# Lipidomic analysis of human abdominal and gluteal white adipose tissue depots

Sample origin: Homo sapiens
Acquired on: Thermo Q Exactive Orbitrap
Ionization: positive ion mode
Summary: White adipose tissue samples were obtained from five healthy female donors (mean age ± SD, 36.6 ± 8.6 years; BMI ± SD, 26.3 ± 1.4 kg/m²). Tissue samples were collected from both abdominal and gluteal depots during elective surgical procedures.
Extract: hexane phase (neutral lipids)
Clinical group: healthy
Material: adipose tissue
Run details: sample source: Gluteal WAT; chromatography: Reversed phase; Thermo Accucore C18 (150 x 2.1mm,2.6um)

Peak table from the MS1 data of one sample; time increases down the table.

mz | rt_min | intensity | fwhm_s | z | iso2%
459.3031 | 13.83 | 1.1e5 | 69 | - | -
920.7564 | 13.83 | 1.0e5 | 32 | - | -
411.1728 | 13.83 | 9.6e4 | 238 | - | -
427.8473 | 13.83 | 9.4e4 | 24 | - | -
682.3649 | 13.83 | 9.2e4 | 13 | - | -
301.2938 | 13.83 | 8.9e4 | 16 | - | -
356.2890 | 13.83 | 8.5e4 | 16 | - | -
259.1909 | 13.83 | 8.0e4 | 37 | - | -
668.5986 | 13.88 | 4.8e5 | 11 | - | -
600.5716 | 13.92 | 6.8e5 | 11 | 1 | -
734.6296 | 13.92 | 3.7e5 | 27 | 1 | -
820.7032 | 13.92 | 2.3e5 | 24 | 1 | -
837.6592 | 13.92 | 1.5e5 | 88 | - | -
464.3748 | 13.92 | 1.1e5 | 278 | - | -
725.6123 | 13.92 | 1.1e5 | 123 | - | -
797.6281 | 13.97 | 1.4e6 | 19 | 1 | 14
711.5547 | 13.97 | 1.3e6 | 21 | 1 | 11
436.3430 | 13.97 | 1.1e6 | 323 | 1 | -
659.5239 | 13.97 | 1.1e6 | 40 | - | -
727.5287 | 13.97 | 3.4e5 | 21 | - | -
675.4972 | 13.97 | 3.0e5 | 43 | - | -
813.6024 | 13.97 | 2.9e5 | 19 | 1 | -
269.2268 | 13.97 | 2.2e5 | 21 | - | -
605.5131 | 13.97 | 1.7e5 | 13 | - | -
661.5303 | 13.97 | 1.1e5 | 11 | - | -
794.6835 | 14.01 | 4.0e5 | 32 | 1 | -
787.5863 | 14.01 | 3.0e5 | 19 | 1 | -
358.2015 | 14.01 | 2.5e5 | 323 | - | -
857.6846 | 14.01 | 1.3e5 | 11 | - | -
549.4878 | 14.01 | 9.0e4 | 19 | - | -
442.1258 | 14.01 | 8.3e4 | 32 | - | -
771.6123 | 14.05 | 1.5e6 | 19 | 1 | 16
737.5706 | 14.05 | 3.8e5 | 30 | 1 | -
876.7340 | 14.05 | 2.6e5 | 40 | - | -
744.5938 | 14.05 | 2.3e5 | 11 | - | -
750.5543 | 14.05 | 1.6e5 | 11 | - | -
852.7301 | 14.05 | 1.4e5 | 32 | 1 | -
588.5528 | 14.05 | 1.1e5 | 70 | - | -
538.3990 | 14.05 | 1.1e5 | 54 | - | -
528.4261 | 14.05 | 9.4e4 | 37 | - | -
